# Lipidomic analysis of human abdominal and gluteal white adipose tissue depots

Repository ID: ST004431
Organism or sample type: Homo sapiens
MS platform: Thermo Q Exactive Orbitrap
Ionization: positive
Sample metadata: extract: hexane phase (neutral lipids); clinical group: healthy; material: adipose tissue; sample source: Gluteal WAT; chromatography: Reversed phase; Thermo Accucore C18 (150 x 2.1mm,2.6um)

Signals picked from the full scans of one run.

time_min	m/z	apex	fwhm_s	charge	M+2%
24.58	1005.8826	1.0e6	19	-	-
24.58	1026.9397	3.4e5	19	1	-
24.58	549.4147	1.8e5	482	-	-
24.58	614.5671	1.6e5	14	-	-
24.58	582.5093	1.5e5	24	-	-
24.58	576.5079	1.3e5	59	-	-
24.63	970.9158	1.8e6	16	1	-
24.63	921.8254	8.2e5	19	1	-
24.63	975.8702	5.8e5	16	1	-
24.67	300.2903	3.1e5	590	-	-
24.67	550.4916	1.4e5	38	-	-
24.72	934.8036	7.9e5	19	1	-
24.72	878.8552	4.8e5	13	1	-
24.76	633.5817	4.3e5	13	-	-
24.76	1075.8073	3.0e5	11	-	-
24.76	1006.9355	2.8e5	11	-	-
24.76	997.7972	2.8e5	13	-	-
24.76	635.5973	2.7e5	13	-	-
24.76	1024.8161	2.1e5	27	-	-
24.81	605.5515	5.2e5	19	-	-
24.81	376.2703	1.8e5	479	-	-
24.81	288.2535	1.3e5	32	-	-
24.85	890.8551	1.7e6	13	1	-
24.85	1038.9399	4.5e5	16	1	-
24.90	895.8105	8.7e5	16	1	-
24.90	298.3475	1.6e5	468	-	-
24.90	437.3466	1.5e5	210	-	-
24.90	922.7864	1.4e5	24	-	-
24.94	946.8740	6.2e5	27	-	-
24.94	995.8406	6.1e5	14	1	-
24.98	1005.8839	1.0e6	16	1	24
24.98	1040.9587	8.7e5	19	1	43
24.98	1069.0278	8.4e5	13	1	-
24.98	1035.8729	5.4e5	13	1	-
24.98	1091.0103	3.6e5	13	1	-
24.98	1185.0732	2.7e5	67	1	-
24.98	1045.9162	2.4e5	13	-	-
24.98	619.6032	1.8e5	11	-	-
24.98	951.8288	1.3e5	11	-	-
24.98	871.7606	1.2e5	46	-	-
25.03	681.4851	1.4e5	463	-	-
25.08	518.4064	1.3e5	16	-	-
25.12	929.7952	1.9e6	16	1	26
25.12	970.9174	1.3e6	13	1	-
25.12	607.5672	6.0e5	13	-	-
25.12	909.9633	2.2e5	11	-	-
25.12	614.5685	1.4e5	476	-	-
25.12	627.5411	1.4e5	35	-	-
25.16	897.8259	1.6e6	16	1	22
25.16	1043.0146	6.1e5	13	1	-
25.16	1159.0590	5.4e5	21	1	-
25.16	975.8721	5.1e5	11	1	-
25.16	969.8265	4.6e5	16	1	-
25.16	1164.0145	2.9e5	19	1	-
25.16	261.1114	1.1e5	144	-	-
25.21	587.5470	1.4e5	466	-	-
25.25	388.2550	1.1e5	27	-	-
25.30	925.8151	2.0e5	19	-	-
25.30	658.5111	1.8e5	519	-	-
25.30	431.9179	1.3e5	24	-	-
25.34	920.8639	6.3e5	16	1	-
25.34	989.0350	3.9e5	13	1	-
25.39	1028.9578	4.9e5	22	1	42
25.39	1061.8693	3.4e5	16	1	-
25.39	932.9033	3.2e5	27	1	-
25.39	1133.0455	2.8e5	13	1	-
25.39	1018.9633	2.7e5	27	-	-
25.39	770.8522	1.9e5	114	-	-
25.39	298.2463	1.4e5	32	-	-
25.43	998.9478	2.3e5	13	1	-
25.43	340.2937	1.6e5	466	-	-
25.43	1033.9117	1.4e5	11	-	-
25.43	358.2013	1.4e5	76	-	-
25.43	442.3708	1.3e5	32	-	-
25.43	417.3462	1.3e5	32	-	-
25.43	838.8364	1.1e5	22	-	-
25.48	977.8883	1.3e6	16	1	19
25.48	504.3910	1.2e5	35	-	-
25.48	404.3016	1.1e5	19	-	-
25.52	383.2047	1.3e6	189	1	-
25.52	866.8555	6.0e5	19	1	-
25.52	436.3429	4.9e5	203	-	-
25.52	871.8105	4.2e5	16	1	-
25.52	371.1632	3.2e5	218	-	-
25.52	655.5718	1.3e5	46	-	-
25.52	582.5108	1.3e5	381	-	-
25.56	927.8361	6.6e5	40	1	-
25.56	425.1352	1.8e5	184	-	-
25.56	709.8263	1.3e5	98	-	-
25.56	612.1836	1.3e5	27	-	-
25.56	828.8114	1.2e5	41	-	-
25.56	637.5621	1.2e5	79	-	-
25.61	983.8418	1.8e6	16	1	31
25.61	906.8874	2.6e5	19	-	-
25.61	365.1062	1.6e5	151	-	-
25.61	626.8459	1.4e5	101	-	-
25.61	760.2225	1.4e5	428	-	-
25.61	439.1512	1.3e5	122	-	-
25.66	651.8679	1.7e5	128	-	-
25.66	652.5537	1.1e5	25	-	-
25.75	918.8872	4.4e5	16	1	-
25.75	923.8424	3.4e5	14	-	-
25.75	417.3464	1.2e5	79	-	-
25.79	1042.9760	1.2e6	19	1	33
25.79	1047.9313	4.6e5	17	1	-
25.79	1023.8743	2.5e5	14	1	-
25.79	1030.9708	1.6e5	11	-	-
25.84	951.8734	1.6e6	25	1	21
25.84	974.9077	1.9e5	11	-	-
25.84	1068.9908	1.5e5	11	-	-
25.88	719.8557	1.1e5	38	-	-
25.93	684.5789	1.1e5	36	-	-
25.98	890.7806	1.8e6	11	1	-
25.98	905.7604	1.8e6	19	1	-
25.98	892.7951	1.7e6	11	1	-
25.98	818.7247	1.7e6	11	1	-
25.98	862.7871	1.6e6	11	1	-
25.98	844.7407	1.4e6	11	1	-
25.98	855.7421	1.4e6	245	1	-
25.98	851.7131	1.2e6	11	1	-
25.98	792.7088	1.1e6	11	1	-
25.98	909.7881	1.1e6	242	-	-
25.98	870.7568	1.1e6	11	1	-
25.98	918.8105	1.1e6	11	-	-
25.98	663.4551	1.1e6	643	1	-
25.98	877.7283	1.0e6	33	1	-
25.98	864.7654	1.0e6	11	1	-
25.98	796.7396	9.9e5	227	1	-
25.98	825.6961	9.0e5	11	1	-
25.98	836.7715	8.4e5	22	-	-
25.98	916.7955	8.3e5	14	-	-
25.98	827.7114	8.2e5	44	1	-
25.98	904.7555	8.1e5	11	-	-
25.98	896.7716	7.8e5	11	-	-
25.98	860.7721	7.7e5	11	1	-
25.98	890.8181	7.5e5	121	1	-
25.98	834.7562	7.4e5	11	1	-
25.98	888.7651	6.8e5	14	-	-
25.98	766.6930	6.6e5	11	1	-
25.98	862.7499	6.6e5	11	-	-
25.98	924.8008	6.5e5	14	-	-
25.98	903.7445	5.9e5	11	-	-
25.98	926.8157	5.4e5	11	-	-
25.98	768.7081	4.6e5	52	1	-
25.98	808.7405	4.3e5	11	-	-
25.98	836.7343	4.0e5	14	-	-
25.98	680.4821	4.0e5	577	-	-
25.98	897.7314	3.7e5	386	1	-
25.98	935.8077	3.3e5	17	-	-
25.98	865.8054	3.3e5	25	-	-
25.98	764.6779	3.1e5	28	-	-
25.98	838.7491	2.7e5	38	-	-
25.98	858.7598	2.6e5	133	-	-
25.98	799.6807	2.6e5	33	-	-
25.98	957.8271	2.4e5	22	1	-
25.98	895.7153	2.3e5	338	1	-
25.98	738.6618	2.3e5	208	-	-
25.98	740.6768	2.1e5	43	-	-
25.98	923.7453	1.9e5	447	-	-
25.98	867.7429	1.9e5	186	-	-
25.98	869.7001	1.8e5	68	-	-
25.98	576.5083	1.6e5	431	-	-
25.98	550.4923	1.3e5	41	-	-
26.02	981.8837	1.7e6	17	1	27
26.02	920.9021	1.6e6	17	1	23
26.02	997.8579	2.2e5	11	-	-
26.07	925.8570	1.2e6	14	1	-
26.11	1123.0756	1.3e5	11	-	-
26.16	1037.8893	5.5e5	14	1	-
26.16	504.3913	1.1e5	49	-	-
26.16	312.2258	1.0e5	38	-	-
26.16	359.8596	9.8e4	27	-	-
26.20	924.7537	9.9e4	30	-	-
26.25	1000.9665	2.0e5	11	-	-
26.30	955.8682	1.8e5	36	1	-
26.30	439.8729	1.1e5	49	-	-
26.34	950.9127	4.9e5	41	1	-
26.34	894.8878	2.4e5	16	-	-
26.34	899.8420	1.9e5	11	-	-
26.34	973.9385	1.6e5	11	-	-
26.34	919.8152	1.1e5	30	-	-
26.39	684.8045	9.7e4	33	-	-
26.43	1011.8742	5.4e5	16	1	30
26.43	288.2539	1.6e5	452	-	-
26.43	772.2754	1.4e5	426	-	-
26.53	1030.9761	6.9e5	14	1	29
26.53	1035.9315	2.9e5	14	1	-
26.57	569.4348	1.3e5	47	-	-
26.57	446.3486	9.9e4	81	-	-
26.61	974.9500	8.9e5	16	1	26
26.61	979.9049	5.7e5	14	1	-
26.61	513.4203	1.0e5	27	-	-
26.66	301.9009	1.2e5	388	-	-
26.66	801.6963	1.1e5	97	-	-
26.71	294.2151	1.1e5	115	-	-
26.75	964.9286	1.4e6	22	1	24
26.75	855.8313	1.1e6	14	1	16
26.75	969.8846	6.1e5	19	1	22
26.75	255.1962	1.3e5	66	-	-
26.80	1004.9599	1.3e6	14	1	26
26.80	948.9337	7.6e5	14	1	-
26.80	953.8885	4.7e5	14	1	-
26.80	1009.9155	4.7e5	14	1	-
26.80	624.2377	4.2e5	522	-	-
26.80	1151.1072	2.4e5	22	1	-
26.80	257.1001	9.6e4	16	-	-
26.84	1049.9469	7.5e5	13	1	-
26.84	698.2566	3.9e5	527	-	-
26.84	685.2050	2.4e5	577	-	-
26.84	565.5683	2.1e5	375	-	-
26.84	626.2372	1.9e5	474	-	-
26.84	759.2244	1.8e5	498	-	-
26.84	868.8499	1.5e5	11	-	-
26.84	628.4997	1.1e5	349	-	-
26.84	823.6825	1.1e5	27	-	-
26.84	773.2763	1.0e5	35	-	-
26.84	333.3006	1.0e5	360	-	-
26.89	1071.0075	3.1e5	13	1	-
26.89	267.2325	1.4e5	431	-	-
26.89	612.1842	1.3e5	387	-	-
26.89	648.4640	1.2e5	94	-	-
26.93	447.2794	3.6e5	590	-	-
26.93	549.5091	3.2e5	442	-	-
26.93	700.2558	1.8e5	485	-	-
26.93	1125.0920	1.7e5	22	1	-
26.98	325.2013	9.8e4	124	-	-
26.98	927.8223	8.4e4	24	-	-
27.02	978.9443	2.2e5	30	1	-
27.02	257.1905	1.9e5	511	-	-
27.02	425.3657	1.4e5	436	-	-
27.02	336.3114	1.3e5	415	-	-
27.02	552.1983	1.2e5	352	-	-
27.02	929.8376	1.1e5	91	-	-
27.02	830.7307	1.1e5	35	-	-
27.07	279.1597	1.8e6	519	-	-
27.07	1023.9315	1.2e6	11	1	26
27.07	548.5054	9.0e5	431	-	-
27.07	482.4064	5.8e5	651	-	-
27.07	286.9589	3.9e5	390	-	-
27.07	447.3479	3.6e5	538	-	-
27.07	273.1855	3.0e5	506	-	-
27.07	312.3267	1.9e5	495	-	-
27.07	252.0508	1.4e5	357	-	-
27.07	550.2190	1.0e5	16	-	-
27.11	313.1440	1.5e6	519	1	-
27.11	1059.0073	4.0e5	13	1	-
27.11	647.4605	2.3e5	482	-	-
27.11	351.2534	1.0e5	30	-	-
27.16	369.1258	9.0e5	522	-	-
27.16	273.2624	1.4e5	401	-	-
27.16	337.2167	1.0e5	37	-	-
27.16	779.6607	8.2e4	27	-	-
27.20	684.2045	3.8e5	538	-	-
27.20	283.2637	3.3e5	590	-	-
27.20	1153.1229	1.9e5	27	1	-
27.20	282.2799	1.0e5	88	-	-
27.25	251.0473	8.2e5	522	-	-
27.25	839.8360	3.1e5	13	1	-
27.25	611.1864	2.3e5	561	-	-
27.25	459.3033	1.1e5	249	-	-
27.25	838.7855	1.1e5	51	-	-
27.29	438.3800	5.4e5	593	-	-
27.29	1032.9911	2.9e5	19	1	-
27.29	536.1670	2.0e5	302	-	-
27.29	422.3274	1.9e5	343	-	-
27.29	313.0978	1.8e5	514	-	-
27.29	293.1968	1.7e5	548	-	-
27.29	270.2798	1.6e5	404	-	-
27.29	253.1805	1.4e5	428	-	-
27.34	992.9601	4.3e5	19	1	28
27.34	350.3271	2.0e5	551	-	-
27.34	997.9164	1.6e5	11	1	-
27.34	404.3016	1.3e5	398	-	-
27.34	274.8819	1.2e5	346	-	-
27.34	341.2329	8.9e4	16	-	-
27.38	251.1859	9.4e5	585	-	-
27.38	1073.0230	7.2e5	11	1	26
27.38	654.3334	3.0e5	572	-	-
27.38	1077.9790	2.4e5	11	-	-
27.38	751.6299	9.6e4	40	-	-
27.38	272.2226	9.3e4	21	-	-
27.38	425.1353	9.1e4	16	-	-
27.42	610.1858	3.6e5	527	-	-
27.42	584.4746	2.0e5	514	-	-
27.42	363.2536	1.6e5	447	-	-
27.42	359.8595	1.2e5	192	-	-
27.42	740.6775	1.1e5	59	-	-
27.42	263.1648	1.0e5	107	-	-
27.42	337.2356	9.3e4	40	-	-
27.47	452.3229	8.6e5	643	-	-
27.47	419.3165	7.9e5	519	-	-
27.47	656.5836	1.1e5	213	-	-
27.47	291.8721	1.0e5	91	-	-
27.47	325.2379	8.8e4	27	-	-
27.47	557.4463	8.3e4	32	-	-
27.51	1051.9624	2.1e5	11	-	-
27.51	259.1910	1.9e5	485	-	-
27.51	655.3370	1.1e5	29	-	-
27.51	416.3550	1.0e5	19	-	-
27.51	497.8322	8.7e4	29	-	-
27.56	1047.0076	5.6e5	16	1	30
27.56	859.7746	9.8e4	21	-	-
27.65	420.3199	2.3e5	501	-	-
27.65	337.2742	1.3e5	458	-	-
27.65	263.0821	1.2e5	221	-	-
27.65	478.1796	9.3e4	43	-	-
27.69	372.3204	2.8e5	522	-	-
27.69	328.0121	1.8e5	466	-	-
27.74	605.5514	1.1e5	112	-	-
27.74	371.1020	1.1e5	72	-	-
27.74	261.2219	1.0e5	181	-	-
27.74	668.5480	9.8e4	16	-	-
27.74	615.4875	9.5e4	19	-	-
27.74	531.4099	9.1e4	45	-	-
27.78	328.0821	3.5e5	519	-	-
27.78	644.4952	1.2e5	417	-	-
27.78	619.3533	1.1e5	88	-	-
27.78	637.5622	1.0e5	96	-	-
27.78	665.4623	1.0e5	130	-	-
27.78	464.3596	8.9e4	16	-	-
27.78	521.4582	8.9e4	27	-	-
27.78	351.2534	8.7e4	19	-	-
27.82	869.7010	9.3e4	24	-	-
27.87	371.3164	1.1e6	522	-	-
27.87	400.8285	2.1e5	363	-	-
27.87	1101.0552	1.8e5	11	-	-
27.87	289.2744	1.4e5	444	-	-
27.87	275.2012	1.2e5	436	-	-
27.87	497.4258	9.5e4	24	-	-
27.91	618.3499	2.7e5	524	-	-
27.91	255.2324	2.7e5	577	-	-
27.91	334.8376	8.6e4	29	-	-
27.96	418.2445	1.4e6	596	-	-
27.96	646.3813	4.0e5	651	-	-
27.96	275.2587	2.4e5	501	-	-
27.96	433.3324	1.9e5	476	-	-
27.96	429.8444	1.1e5	320	-	-
27.96	425.1355	9.2e4	19	-	-
28.00	280.1630	3.1e5	511	-	-
28.00	287.2224	1.3e5	390	-	-
28.00	532.3862	9.2e4	19	-	-
28.05	319.2850	1.3e5	373	-	-
28.05	300.2176	1.1e5	277	-	-
28.05	475.3109	1.1e5	211	-	-
28.05	271.1898	9.4e4	40	-	-
28.09	380.3379	2.3e5	582	-	-
28.09	401.2185	1.6e5	395	-	-
28.09	550.4926	1.3e5	365	-	-
28.09	388.2552	1.1e5	75	-	-
28.09	894.8071	1.0e5	29	-	-
28.09	830.7309	9.9e4	29	-	-
28.09	267.1591	9.6e4	72	-	-
28.09	886.7920	8.9e4	21	-	-
28.09	363.3113	8.4e4	16	-	-
28.09	341.2689	7.9e4	19	-	-
28.13	432.3330	1.3e5	368	-	-
28.13	257.1001	1.1e5	109	-	-
28.13	655.3371	1.0e5	59	-	-
28.13	357.3009	9.9e4	48	-	-
28.13	272.2227	8.7e4	24	-	-
28.13	325.2380	8.6e4	19	-	-
28.18	329.0057	1.6e6	514	-	-
28.27	284.2954	4.5e5	527	1	-
28.27	251.0007	3.2e5	498	-	-
28.27	402.8254	1.9e5	385	-	-
28.27	255.1961	1.1e5	322	-	-
28.31	327.0787	1.7e6	519	-	-
28.31	446.2759	1.4e6	646	-	-
28.31	284.9619	3.7e5	387	3	-
28.31	351.2534	9.0e4	40	-	-
28.31	497.8323	8.5e4	37	-	-
28.31	768.6367	7.8e4	19	-	-
28.36	446.3485	1.0e5	69	-	-
28.36	319.2253	9.7e4	29	-	-
28.36	933.8688	8.3e4	35	-	-
28.44	439.3832	1.6e5	474	-	-
28.49	522.3861	8.9e4	24	-	-
28.53	327.0088	1.6e6	511	-	-
28.53	331.0028	5.2e5	503	-	-
28.53	592.5425	1.1e5	293	-	-
28.53	869.6989	1.1e5	56	-	-
28.58	256.2640	1.8e5	516	-	-
28.58	647.3851	1.5e5	431	-	-
28.58	269.1752	9.7e4	114	-	-
28.58	668.5480	9.6e4	43	-	-
28.58	935.8075	9.3e4	19	-	-
28.62	388.3432	1.6e5	471	-	-
28.62	486.3799	9.8e4	43	-	-
28.62	285.2987	8.8e4	29	-	-
28.67	265.2168	2.0e5	538	-	-
28.67	518.3706	9.6e4	53	-	-
28.67	531.4096	9.1e4	16	-	-
28.67	926.8170	9.0e4	35	-	-
28.67	479.2629	8.6e4	35	-	-
28.67	682.5634	8.4e4	40	-	-
28.67	420.3333	8.1e4	21	-	-
28.67	325.2380	7.9e4	11	-	-
28.71	513.4203	1.1e5	338	-	-
28.71	356.2893	1.1e5	162	-	-
28.71	504.3913	1.1e5	218	-	-
